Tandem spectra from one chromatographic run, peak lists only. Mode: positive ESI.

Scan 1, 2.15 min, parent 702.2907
  peak_mz    I(rel)
-------------------
 263.1077        68
 291.1012       110
 292.1025        44
 295.0964        40
 306.0861        44
 306.1119        42
 307.1208       215
 308.1233        47
 311.0952        44
 312.0974        40
 321.1102        65
 322.1064        51
 323.0971        51
 324.0977        60
 337.1270        41
 338.1399       999
 339.1417       216
 354.1347       451
 355.1380       508
 356.1491       471
 357.1524        71

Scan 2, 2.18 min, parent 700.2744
  peak_mz    I(rel)
-------------------
 293.0817        42
 295.0979        68
 305.0802        71
 306.1142        40
 311.0919       132
 323.0923       118
 336.1269        87
 338.1392        44
 354.1352       999
 355.1393       176

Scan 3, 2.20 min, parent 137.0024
  peak_mz    I(rel)
-------------------
  74.0110        52
  77.9884       227
  78.0968        52
  86.0036       342
  86.9935       728
  87.9974       102
  93.1103        49
  94.9308        60
  95.0097       967
  95.0758        85
  95.9998       336
  97.0023       181
 100.0058        70
 100.9332        73
 100.9813        55
 102.9544        90
 104.0146       999
 104.9941        48
 116.0043       358
 116.9953        69
 117.0070        68
 125.0120        69

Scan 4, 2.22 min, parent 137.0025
  peak_mz    I(rel)
-------------------
  76.9978        62
  77.9878       240
  86.0041       278
  86.9928       548
  90.9497        52
  95.0087       948
  95.9987       999
  97.0011        74
  99.0058        69
 104.0151       419
 105.0049        70
 107.9866        67
 116.0067       384
 120.9648        50

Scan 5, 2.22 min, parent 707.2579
  peak_mz    I(rel)
-------------------
 179.0918        43
 261.0567        62
 295.0978        99
 297.0804        68
 305.0812        78
 311.0947       101
 323.0970       100
 336.1264        98
 354.1360       999
 355.1421       134
 356.1521       260

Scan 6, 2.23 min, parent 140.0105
  peak_mz    I(rel)
-------------------
  78.0172       285
  78.9584       244
  78.9947       999
  80.9905       228
  88.9921       380
  89.0104       293
  97.0075       998
  99.0046       954
  99.0961        85
 100.9896       177
 101.9937       172
 106.9541       116
 108.9763       120
 115.0217       268
 122.9742       121
 122.9985       343
 124.9665       715
 129.9671       231
 131.9952       198

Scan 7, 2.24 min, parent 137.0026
  peak_mz    I(rel)
-------------------
  77.9875       240
  85.9995        42
  86.9922       805
  87.9957        62
  94.0619        40
  95.0093       999
  95.9984       831
  97.0061        67
 104.0136       259
 116.0072       250

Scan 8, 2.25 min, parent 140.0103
  peak_mz    I(rel)
-------------------
  78.9585       108
  78.9965       520
  80.9925       209
  88.9909       232
  89.0110       121
  90.9762       218
  97.0087       999
  97.9990       170
  98.9823       115
  99.0027       647
 104.9941       116
 108.9663       189
 111.9577        79
 118.0175       102
 119.0146       131
 120.0312       227
 122.9199       139
 122.9498        62
 124.9645       220
 124.9877       139
 125.9711       185
 126.9831        81

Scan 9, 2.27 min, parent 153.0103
  peak_mz    I(rel)
-------------------
  74.9302        90
  78.9958       907
  88.9932        80
  90.9824       112
  97.0092       999
 101.0148       603
 104.9350       114
 104.9945       585
 108.9879       330
 110.0192       584
 114.0051       134
 118.0168       269
 122.9651       168
 123.0081       578
 124.9895       111
 127.0226        96
 131.0157        94
 132.0144       173
 135.9275        85
 139.0021       205
 140.9835       291
 141.0158       394

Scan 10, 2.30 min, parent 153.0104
  peak_mz    I(rel)
-------------------
  72.9369        98
  74.9324       192
  78.9967       340
  79.0225       118
  88.9925       118
  90.9514       101
  90.9788       259
  97.0063       999
 101.0143       107
 104.9958       168
 106.9741        74
 108.9890        97
 109.0129        75
 110.0195       396
 118.0174       261
 123.0086       445
 125.8657        79
 132.0141        78
 140.9799       312
 141.0159       175
 141.9895       175
 150.9721        97

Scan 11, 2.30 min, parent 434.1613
  peak_mz    I(rel)
-------------------
 189.0754        43
 191.0884        44
 232.0904       133
 233.0913        47
 249.0865        46
 260.0894        68
 261.0934        43
 263.0757        44
 275.0743        93
 290.0954       162
 292.0992       243
 293.1021        52
 306.1152        83
 307.0897        56
 307.1221       265
 308.1123        60
 309.0981        50
 385.1313       143
 386.1356        66
 416.1505       999
 417.1535       282
 434.1616        62

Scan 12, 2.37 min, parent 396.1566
  peak_mz    I(rel)
-------------------
 278.0779        43
 279.0874       178
 307.0848       589
 308.0879       100
 322.1083       999
 323.1137       155
 353.1497       223
 364.1015        45

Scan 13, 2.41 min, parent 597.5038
  peak_mz    I(rel)
-------------------
 134.9789        66
 154.9870        83
 170.9585        89
 171.1220        85
 172.9917       104
 190.0960        65
 322.0961        75
 342.9080        61
 442.4815        63
 453.9460        95
 498.4974        75
 519.4924       191
 519.9470        78
 519.9962       130
 528.3889        70
 528.4930       999
 529.0020       201
 529.4170        64
 537.5037        72
 545.4907        90
 565.9678       107
 566.9473        96

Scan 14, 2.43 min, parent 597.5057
  peak_mz    I(rel)
-------------------
 136.9753        76
 154.9870       158
 159.0031        53
 247.9315        54
 299.1869        44
 319.1004        64
 361.9377        46
 432.9442        58
 433.4860       114
 498.5047        76
 499.4938        44
 519.4935       248
 519.9896        73
 520.5090        47
 528.4989       999
 528.9975       166
 529.4890        50
 537.5023       174
 539.9975        52
 545.9066        44
 565.9646        75
 566.9590        55

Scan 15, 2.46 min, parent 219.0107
  peak_mz    I(rel)
-------------------
  97.0019        43
  99.0030       126
 108.9844        59
 113.0184        46
 139.0042        65
 140.9949       230
 143.9215        87
 143.9822       252
 152.9683        53
 158.9632       104
 159.0071       999
 176.9837        49
 219.0108       115

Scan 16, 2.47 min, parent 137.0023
  peak_mz    I(rel)
-------------------
  77.9874       314
  85.9812        50
  86.0045       272
  86.9931       777
  95.0096       999
  95.9990       799
  97.0053       146
 104.0136       548
 105.0049        72
 116.0085       122
 125.0128        65

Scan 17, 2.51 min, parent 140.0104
  peak_mz    I(rel)
-------------------
  78.9613       165
  78.9980       659
  80.9945       437
  81.0164       128
  88.9897       226
  96.9860       141
  97.0069       999
  99.0030       965
 104.9690       126
 106.0167       256
 106.9537       159
 110.0090       141
 110.9795       106
 117.0013       171
 119.0118       227
 122.0192       106
 124.9649       255
 125.0061       186
 125.9693       169
 131.9975       295
 132.9919       133
 137.9498       127

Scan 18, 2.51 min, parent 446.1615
  peak_mz    I(rel)
-------------------
 109.0222       107
 194.0739       118
 207.0758       104
 217.0617        96
 243.1107       129
 266.0897       142
 269.0322       113
 274.0857       108
 275.0715       182
 278.0842       225
 294.0913       280
 303.2027       101
 304.0963       248
 308.1053       102
 319.1211       265
 382.1588        94
 387.1237       108
 397.1048       115
 403.1177       129
 415.1166       139
 428.1592       177
 446.1638       999

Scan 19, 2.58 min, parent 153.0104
  peak_mz    I(rel)
-------------------
  72.9382        51
  74.9269       105
  77.0203        48
  78.9951       207
  83.9294        52
  88.9945        58
  90.9210        50
  90.9797       100
  91.9503        45
  92.9387        51
  97.0063       999
 101.0133       299
 104.9949       161
 108.9936       119
 110.0211       215
 120.9904        45
 122.9683        67
 123.0088       286
 123.9848        46
 140.9812       211
 141.0200       154
 141.9886       212

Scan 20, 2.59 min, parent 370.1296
  peak_mz    I(rel)
-------------------
  93.0325        45
 121.0285       547
 122.0299        41
 131.0502        65
 132.0835        67
 149.0240       561
 160.0774       166
 163.0768        75
 167.0355        93
 176.0711        43
 179.0347       999
 192.1024       283
 307.0829        47
 322.1075        46
 352.1221        58

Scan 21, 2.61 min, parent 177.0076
  peak_mz    I(rel)
-------------------
  76.9990        68
  86.0028       278
  86.9937       176
  91.0560        57
  95.0098       999
  96.0050       385
  97.0022        91
 104.0147       277
 116.0056       297
 117.0042       214
 118.0017        88
 125.0105       104
 147.0054        92

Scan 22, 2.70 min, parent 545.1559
  peak_mz    I(rel)
-------------------
 193.0148        48
 279.0896        92
 307.0847       491
 308.0872        74
 322.1086       999
 323.1120       144
 353.1497       279
 354.1557        43
 545.1624        77

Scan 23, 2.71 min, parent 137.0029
  peak_mz    I(rel)
-------------------
  76.9966        78
  77.9869       277
  80.0117        44
  86.0028       316
  86.9927       711
  87.9876        42
  95.0091       999
  95.9983       580
 102.9513        41
 104.0152       490
 108.0095        67
 116.0058       132
 125.0103        73
 135.0107        45

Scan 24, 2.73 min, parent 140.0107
  peak_mz    I(rel)
-------------------
  76.9645        53
  78.9954       197
  79.9848       120
  88.9894        94
  90.9892       129
  93.9949       182
  97.0087       999
  98.9734       122
  99.0029       419
  99.0740       150
 106.9537        82
 106.9693       188
 110.0067       173
 110.9021        55
 117.0167       204
 118.9827        96
 119.9947       107
 122.9515       114
 124.9645       421
 125.0037        68
 125.9701       108
 126.9786       133

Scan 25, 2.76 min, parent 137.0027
  peak_mz    I(rel)
-------------------
  77.9878       294
  78.9899        79
  86.0033       343
  86.9936       810
  87.9270        42
  87.9962        63
  95.0091       999
  95.9993       683
  97.0039        55
 104.0137       654
 108.0099        42
 116.0062       128
 118.9452        68
 125.0116        51

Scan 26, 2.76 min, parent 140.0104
  peak_mz    I(rel)
-------------------
  76.9276        83
  77.0181       131
  78.9624       232
  78.9852       141
  78.9960       173
  80.9968       377
  88.9889       114
  96.0098       146
  97.0095       999
  99.0065       302
 101.9947       136
 106.9505       155
 110.9858       117
 114.9845       122
 116.9992        71
 122.9836        99
 124.9646       234
 125.9720        99

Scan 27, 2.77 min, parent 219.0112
  peak_mz    I(rel)
-------------------
 108.9921        48
 122.9848        75
 140.9972       254
 143.9825       450
 144.9765        41
 158.9548        71
 159.0071       999
 178.9324        43
 219.0094       125

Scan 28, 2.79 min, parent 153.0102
  peak_mz    I(rel)
-------------------
  74.9277       301
  78.9956       786
  79.0222       147
  87.9054        73
  88.9642       116
  90.9465        99
  97.0090       999
 101.0151       120
 104.9946       492
 105.9655        90
 108.9622       106
 108.9880       150
 110.0184       396
 118.0159       259
 122.9402       235
 122.9725       234
 123.0060       470
 124.9798       151
 139.0044       261
 141.0163       472
 141.9865       380
 150.9728       149

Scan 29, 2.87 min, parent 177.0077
  peak_mz    I(rel)
-------------------
  76.9962        70
  78.9881        40
  86.0028       299
  86.9940       227
  87.9990        68
  95.0091       999
  96.0052       275
  97.0002        72
 104.0143       366
 105.0141        91
 108.9953        69
 116.0065       231
 117.0038       171
 118.0005        61
 125.0097        94
 126.0116        73
 147.0058        60

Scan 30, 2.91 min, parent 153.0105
  peak_mz    I(rel)
-------------------
  74.9300       260
  78.9972       331
  79.0225       124
  88.9924       102
  92.0073       111
  92.9957        82
  97.0072       999
  98.0858       157
 101.0163       132
 104.9961       114
 107.9851       103
 108.9866       232
 110.0197       105
 113.9688        70
 118.0182       112
 123.0085       534
 137.9294       123
 139.0013        78
 140.9806       106
 141.0189       279
 141.9846       128
 150.9660       101

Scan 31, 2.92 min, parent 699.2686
  peak_mz    I(rel)
-------------------
  79.0204       999
 137.0585       130
 154.9873       176
 155.0684       152
 172.9975       148
 195.0578       187
 237.1464       130
 246.1474       153
 295.0984       260
 315.1718       138
 322.1147       192
 327.0938       150
 361.0868       133
 410.1760       167
 417.2076       236
 419.1569       171
 455.1727       197
 469.1890       291
 487.2001       143
 516.1885       137
 533.2043       340
 681.2531       159

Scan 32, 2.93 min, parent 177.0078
  peak_mz    I(rel)
-------------------
  76.9962        41
  86.0031       288
  86.9942       180
  87.9929        55
  91.0538        67
  95.0088       999
  96.0076       275
  97.0047        94
 104.0146       411
 105.0146       107
 108.0007        58
 108.9949        77
 116.0057       197
 117.0035       100
 117.9989       121
 125.0108       110
 126.0099        50
 146.0059        41
 147.0046       147

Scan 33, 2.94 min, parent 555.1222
  peak_mz    I(rel)
-------------------
 277.0938        93
 295.1002       118
 309.0805        53
 313.1138       438
 314.1140        95
 327.0955       136
 331.1245       961
 332.1266       121
 345.1034       453
 346.1084        42
 373.1202       108
 391.1245        79
 417.1053       245
 435.1170       999
 436.1158       105
 477.1107       314
 495.1207       130

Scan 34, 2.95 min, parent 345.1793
  peak_mz    I(rel)
-------------------
  79.0209       186
 116.0067       118
 120.9861        73
 137.0104        59
 144.9370       175
 145.0519        65
 145.1033        72
 146.0559       102
 154.9829        58
 187.0934        73
 188.9414       106
 201.1403        62
 221.0627        61
 243.0570        73
 246.8748        70
 249.0512       129
 264.9175        78
 277.8936        84
 285.0495        94
 297.0710        56
 303.0954        60
 345.1804       999

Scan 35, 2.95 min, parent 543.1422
  peak_mz    I(rel)
-------------------
 290.0840        56
 291.0838        54
 292.0951        62
 320.0934       999
 321.0976       222
 351.1350       181

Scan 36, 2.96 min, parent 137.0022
  peak_mz    I(rel)
-------------------
  71.0075        53
  76.9977       111
  77.9870       291
  86.0033       273
  86.9692        62
  86.9922       835
  95.0093       999
  95.9981       967
  97.0026       205
 104.0159       377
 105.0061        58
 116.0052        61
 125.0131       108

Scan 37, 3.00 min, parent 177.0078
  peak_mz    I(rel)
-------------------
  76.9997        89
  77.9878        58
  86.0032       316
  86.9956       142
  87.9958        50
  95.0089       999
  96.0069       242
  97.0023       136
 104.0146       491
 105.0139        92
 108.0094        41
 108.9969        99
 116.0056       191
 117.0038       152
 117.9997        79
 125.0119       147
 126.0093       115
 146.0081        51
 147.0069       112

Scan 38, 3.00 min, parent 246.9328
  peak_mz    I(rel)
-------------------
  80.9910        59
  88.9551        65
  90.9044       320
  99.0013        75
 108.9153        59
 113.0157        55
 118.9124        73
 125.0036       137
 140.9951       210
 143.0113       553
 143.9882       223
 153.8955       660
 159.0083       947
 161.9955        59
 168.9175       425
 168.9914       432
 171.9065       779
 172.9016        74
 186.9283       999
 187.0028       658
 189.9144       202
 204.9402       142

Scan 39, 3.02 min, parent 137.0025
  peak_mz    I(rel)
-------------------
  77.9874       243
  79.0222        52
  86.0021       352
  86.9924       717
  87.9323        45
  87.9946        75
  95.0094       998
  95.1186        57
  95.9988       999
  99.0065        87
 104.0150       622
 116.0065       155

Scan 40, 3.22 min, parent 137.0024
  peak_mz    I(rel)
-------------------
  76.9971        49
  77.9887       356
  86.0044       258
  86.9928       599
  87.9985        54
  95.0092       999
  95.9992       826
  97.0047        77
 104.0156       330
 105.0060        46
 109.0061        52
 116.0058       229
 125.0098        58

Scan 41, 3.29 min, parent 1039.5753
  peak_mz    I(rel)
-------------------
  79.0206       219
 165.0740       160
 193.0914       176
 289.1088       250
 307.1210       736
 325.1369       999
 327.1353       329
 374.2183       163
 374.2546       168
 451.1651       209
 451.2714       258
 453.1841       209
 460.1783       230
 501.2138       183
 521.2563       465
 539.2714       204
 540.2907       350
 557.2892       204
 645.2301       167
 767.9039       174
 789.4189       404
 889.6557       187

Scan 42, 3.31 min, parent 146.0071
  peak_mz    I(rel)
-------------------
  70.9576       265
  72.9323       472
  76.9992       236
  86.0035       226
  87.0062       230
  88.0316       138
  88.9683        83
  90.9481       247
  95.0106       999
  95.1307       299
  96.0001       433
 100.9439       116
 104.0165       167
 116.0038       158
 116.9070       162
 124.9914       221
 134.9158       454
 135.9272       308
 136.9154       310
 138.9468        81

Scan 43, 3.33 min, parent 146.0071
  peak_mz    I(rel)
-------------------
  71.9286       251
  72.9363        96
  86.9918       324
  90.9452       141
  91.9395       123
  91.9726       175
  95.0095       823
  95.9962       690
 104.0119       212
 107.9947       181
 108.9572       212
 110.9588       123
 113.9657       103
 116.0048       131
 116.9067       358
 117.9125       242
 120.9258       106
 133.9330       157
 134.9231       999
 135.9195       122
 136.9259       174
 138.9357       108

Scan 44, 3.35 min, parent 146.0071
  peak_mz    I(rel)
-------------------
  71.9645       183
  72.9348       314
  77.9844       470
  86.0041       953
  86.9927       927
  88.9116       195
  88.9677       300
  90.9467       188
  91.9443       179
  92.9503       157
  95.0084       999
  95.9999       212
 104.0142       194
 107.9495       173
 116.0054       234
 116.9094       400
 118.9059       286
 118.9664       231
 119.9252       160
 120.9422       133
 125.0146       342
 136.9151       182

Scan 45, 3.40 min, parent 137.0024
  peak_mz    I(rel)
-------------------
  71.0030        71
  76.9989        91
  77.9857       230
  80.0114        40
  86.0032       264
  86.0556        69
  86.9925       999
  87.9947       171
  89.0170        45
  91.9843        85
  92.9895        81
  94.9821        72
  95.0091       860
  95.9985       733
  96.1107        47
  97.0001        75
 100.9388        45
 104.0139       786
 105.0053        44
 108.0102        53
 116.0047       243
 118.9957        44

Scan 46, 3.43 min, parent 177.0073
  peak_mz    I(rel)
-------------------
  76.9973        71
  86.0029       281
  86.9948       162
  87.9965        58
  95.0094       999
  96.0052       266
  97.0056        74
 104.0143       414
 105.0122        56
 116.0062       173
 117.0033       150
 117.9996        49
 125.0114       152
 126.0090        87
 146.0076        63
 147.0043        89

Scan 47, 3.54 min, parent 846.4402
  peak_mz    I(rel)
-------------------
  85.0269        62
 107.0877        65
 119.0854       999
 120.0874       120
 129.0571        53
 135.0800       623
 136.0859        81
 172.9952        57
 204.0254        45
 281.1418        74
 415.2135       772
 416.2154       291
 453.1651        41

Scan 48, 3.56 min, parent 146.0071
  peak_mz    I(rel)
-------------------
  70.9600       111
  75.9359       124
  86.0017       263
  86.0548       127
  86.9904       409
  88.9137       125
  90.9488       304
  95.0094       999
  96.0013       307
  97.9882       139
 100.9434       195
 104.0151       709
 108.9615       213
 116.9104       188
 118.9437       113
 120.9534       133
 123.9618       115
 125.0116       133
 130.9695       186
 134.9214       388
 136.9182       211
 138.9319       137

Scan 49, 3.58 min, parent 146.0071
  peak_mz    I(rel)
-------------------
  72.9369       204
  77.9818       435
  86.9860       617
  87.9088       181
  88.9132        93
  88.9652        57
  89.9585       266
  90.9462       311
  95.0096       999
  97.0045       159
  98.9986       152
 104.0130       670
 115.9766        71
 116.0007       146
 117.9096       131
 123.9570       109
 128.9698       109
 134.9149        66
 134.9741       118
 136.9166       227
 136.9372       268
 138.9510       120

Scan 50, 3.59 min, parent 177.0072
  peak_mz    I(rel)
-------------------
  76.9980        62
  77.9903       120
  86.0036       320
  86.9967       247
  87.9970        77
  95.0092       999
  96.0048       319
  97.0033        56
 104.0148       438
 105.0110       137
 107.0020        84
 107.9973        57
 108.9965        50
 109.9878        46
 116.0062       181
 117.0032       180
 118.0002        41
 125.0109        70
 146.0077       109
 147.0073       106

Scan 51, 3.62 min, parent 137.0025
  peak_mz    I(rel)
-------------------
  76.9990       145
  77.9718        52
  77.9875       189
  78.9903        49
  86.0026       395
  86.9934       999
  94.0304        41
  95.0091       482
  95.9993       666
  97.0039        69
  99.0053        46
 104.0139       702
 107.9901        42
 116.0044       128
 118.9912        56
 125.0115       258

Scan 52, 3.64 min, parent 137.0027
  peak_mz    I(rel)
-------------------
  77.9883        96
  78.0085        62
  79.0206        43
  86.0032       201
  86.9926       749
  87.9899        45
  95.0088       999
  95.9982       668
  97.0031        94
 102.9546        55
 104.0145       559
 108.0133        66
 115.9909        50
 125.0088       103

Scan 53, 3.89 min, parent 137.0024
  peak_mz    I(rel)
-------------------
  73.9698        64
  76.9942        82
  77.9894       252
  85.0696        68
  86.0018       267
  86.9914       344
  87.9967       231
  95.0087       803
  95.9996       787
  97.0076        53
  99.9998        77
 100.9718        82
 102.9571        55
 104.0145       999
 108.0126        72
 109.9879        71
 115.9867        67
 116.0045       176
 118.9917        81
 119.9236        58
 125.0072       133
 135.0468        48

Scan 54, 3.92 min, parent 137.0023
  peak_mz    I(rel)
-------------------
  74.0114        84
  76.9989       144
  77.9871       266
  78.9980       164
  86.0039       429
  86.9230       132
  86.9924       636
  91.0562        44
  95.0082       999
  95.0829        64
  95.9292       102
  95.9988       212
  97.0008       201
  97.0574        63
  99.0087       106
 104.0148       322
 116.0054       268
 125.0141        88

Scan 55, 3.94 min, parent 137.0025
  peak_mz    I(rel)
-------------------
  74.0094        47
  76.9988       124
  77.9889       248
  78.9899        42
  86.0044       125
  86.9663        70
  86.9929       999
  87.9965       124
  92.9386        59
  95.0096       997
  95.9981       668
  96.9715        59
  97.0014        98
 103.0847        47
 104.0130       337
 105.0128        42
 108.0093        42
 116.0044       117
 116.9953        90
 125.0127        44

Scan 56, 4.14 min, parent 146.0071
  peak_mz    I(rel)
-------------------
  77.0008       597
  77.9888       789
  86.0032       460
  86.9939       893
  87.9991       336
  92.8723       395
  94.9745       589
  95.0044       574
 104.0176       999
 116.9795       698
 118.9742       412
 120.9618       258
 128.9707       347
 136.9185       809
 137.9251       235

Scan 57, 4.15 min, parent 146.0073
  peak_mz    I(rel)
-------------------
  71.9278       137
  72.9301       149
  77.9057       237
  77.9872       114
  86.9939       699
  87.9277       116
  90.0008       246
  90.9492       118
  95.0082       999
  95.9964       354
 104.0140       674
 106.9278        56
 116.9044       182
 116.9692       115
 134.9181        91
 138.9368       223
 140.9492       110

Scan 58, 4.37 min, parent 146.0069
  peak_mz    I(rel)
-------------------
  70.9303       364
  78.9789       472
  86.0053       405
  89.9224       119
  94.8727       109
  95.0087       999
  95.9974       507
 104.0163       314

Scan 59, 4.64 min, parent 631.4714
  peak_mz    I(rel)
-------------------
  98.1091       116
 109.9316       150
 111.0807       118
 170.0163       147
 186.1077       112
 207.1764       159
 207.2096       126
 247.2005       129
 259.2203       133
 295.1934       198
 299.0600       116
 302.2188       168
 327.2308       999
 328.2461       115
 333.2046       111
 357.2386       192
 392.1191       202
 426.2821       120
 507.0267       109
 545.2395       161
 601.4322       129
 604.8099       130

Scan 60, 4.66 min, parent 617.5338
  peak_mz    I(rel)
-------------------
 109.0974       319
 133.0999       400
 135.0846       363
 158.1135       359
 181.0014       396
 201.1700       321
 221.0142       363
 227.1897       528
 280.1267       400
 299.2159       451
 301.2216       438
 314.2809       392
 317.2200       392
 371.0462       367
 380.1850       334
 532.7335       321
 557.1179       326
 592.8483       447
 599.5332       999
 599.7354       376
 600.5308       816
 617.5424       845

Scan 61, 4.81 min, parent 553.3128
  peak_mz    I(rel)
-------------------
  79.0194        48
 147.1176        44
 225.0432        53
 251.0481       999
 252.0502        72
 307.1095       409
 363.1751       661
 364.1787       146
 419.2384       430
 420.2396        86
 475.2993       216
 476.3027        74

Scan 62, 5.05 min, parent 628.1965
  peak_mz    I(rel)
-------------------
  73.0458       208
  91.0569       266
 167.0568       202
 223.0645       681
 225.0434       999
 226.0432       203
 267.0013       103
 281.0529       144
 283.0304       115
 285.0106       528
 286.0063       103
 299.0624       835
 300.0672       147
 355.0706       950
 356.0727       292
 357.0709       128
 359.0286       250
 371.1034       742
 372.1009       190
 373.0860       108
 429.0916       167
 445.1252       103

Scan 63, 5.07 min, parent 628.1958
  peak_mz    I(rel)
-------------------
  73.0465       182
  91.0576       301
 167.0574       203
 223.0645       496
 225.0442       999
 226.0414       109
 267.0007       120
 281.0515       157
 285.0106       595
 286.0148        77
 297.0831       115
 299.0628       912
 300.0650       161
 341.2084       152
 355.0695       768
 356.0699       219
 357.0695        98
 359.0305       157
 371.1013       405
 372.0995       118
 429.0887        98
 430.0909        84

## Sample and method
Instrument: Maxis II HD Bruker q-TOF
Study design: A library of pure natural product standards isolated from various species was analyzed by untargeted LC-MS/MS in positive ion mode to build spectral libraries. of 96-well plates were pooled by column, and blank runs are included.
Preparation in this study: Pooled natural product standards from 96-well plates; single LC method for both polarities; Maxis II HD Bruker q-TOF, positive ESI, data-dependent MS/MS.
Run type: standard
Data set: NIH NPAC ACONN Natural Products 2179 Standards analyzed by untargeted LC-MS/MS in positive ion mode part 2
